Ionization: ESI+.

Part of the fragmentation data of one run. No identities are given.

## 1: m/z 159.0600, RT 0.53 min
LARGE [>30%]: m/z 117.9901 / 136.0007
MEDIUM [5-30%]: m/z 90.9473 / 99.9795 / 125.9605 / 128.9503 / 135.9451 / 141.0061 / 146.9608 / 153.9553

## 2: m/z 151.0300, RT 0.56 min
LARGE [>30%]: m/z 82.0135 / 100.0238 / 110.0080 / 128.0184
MEDIUM [5-30%]: m/z 86.9923 / 105.0027 / 118.0342
SMALL [<5%]: m/z 146.0289

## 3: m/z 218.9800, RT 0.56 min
LARGE [>30%]: m/z 218.9830
MEDIUM [5-30%]: m/z 190.9881 / 200.9723
SMALL [<5%]: m/z 84.9595 / 116.9879 / 134.9984 / 153.0090 / 162.9933 / 172.9774 / 182.9607

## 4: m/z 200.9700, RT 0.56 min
LARGE [>30%]: m/z 128.0188 / 186.9837 / 190.9880
MEDIUM [5-30%]: m/z 100.0240 / 129.0200 / 130.0163 / 134.9984 / 153.0090 / 162.9933 / 200.9721

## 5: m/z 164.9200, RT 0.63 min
LARGE [>30%]: m/z 101.0248 / 164.9201
MEDIUM [5-30%]: m/z 83.0143 / 100.0240 / 119.0355
SMALL [<5%]: m/z 118.0346 / 124.0412 / 142.0347 / 142.0518 / 147.0911

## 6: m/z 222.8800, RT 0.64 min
LARGE [>30%]: m/z 164.9200 / 205.1329
MEDIUM [5-30%]: m/z 179.1164 / 187.1221 / 205.0965
SMALL [<5%]: m/z 135.0911 / 147.0909 / 150.1150 / 161.1066 / 177.1003

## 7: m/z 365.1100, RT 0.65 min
LARGE [>30%]: m/z 185.0418 / 203.0519 / 347.1195 / 347.1612
MEDIUM [5-30%]: m/z 102.0547 / 164.9202 / 306.8503 / 321.1005 / 333.1470 / 347.0764

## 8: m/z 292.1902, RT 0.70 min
LARGE [>30%]: m/z 292.1896
MEDIUM [5-30%]: m/z 80.9478
SMALL [<5%]: m/z 82.9448 / 164.9202 / 176.1431 / 232.1328 / 260.1631 / 274.1025 / 274.1416 / 274.1812

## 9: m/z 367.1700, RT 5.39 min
LARGE [>30%]: m/z 119.0852 / 285.1472 / 303.1578 / 313.1424 / 331.1532 / 332.1544 / 349.1263 / 349.1648 / 350.1641 / 367.1724

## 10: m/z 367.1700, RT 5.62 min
LARGE [>30%]: m/z 109.0645 / 257.1530 / 285.1473 / 303.1578 / 313.1420 / 331.1528 / 332.1548 / 349.1645 / 350.1658 / 367.1715

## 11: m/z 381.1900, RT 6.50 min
LARGE [>30%]: m/z 107.0852 / 133.1006 / 255.1771 / 299.1623 / 317.1725 / 345.1689 / 346.1719 / 363.1789 / 364.1820 / 381.1843

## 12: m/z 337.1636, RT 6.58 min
LARGE [>30%]: m/z 107.0850 / 231.0647 / 273.1474 / 291.1574 / 301.1418 / 301.1784 / 319.1528 / 319.1889 / 337.1614
MEDIUM [5-30%]: m/z 145.1005

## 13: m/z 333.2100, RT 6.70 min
LARGE [>30%]: m/z 107.0853 / 119.0851 / 147.0803 / 259.1320 / 269.1526 / 287.1632 / 297.1474 / 315.1577 / 315.1953 / 333.2055

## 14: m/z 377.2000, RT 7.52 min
LARGE [>30%]: m/z 81.0698 / 107.0854 / 109.1012 / 119.0854 / 133.1008 / 145.1008 / 161.0958 / 341.1731 / 359.1839 / 359.2216

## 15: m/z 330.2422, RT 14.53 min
LARGE [>30%]: m/z 330.2412
MEDIUM [5-30%]: m/z 122.9407 / 218.8123 / 237.9079 / 265.9019
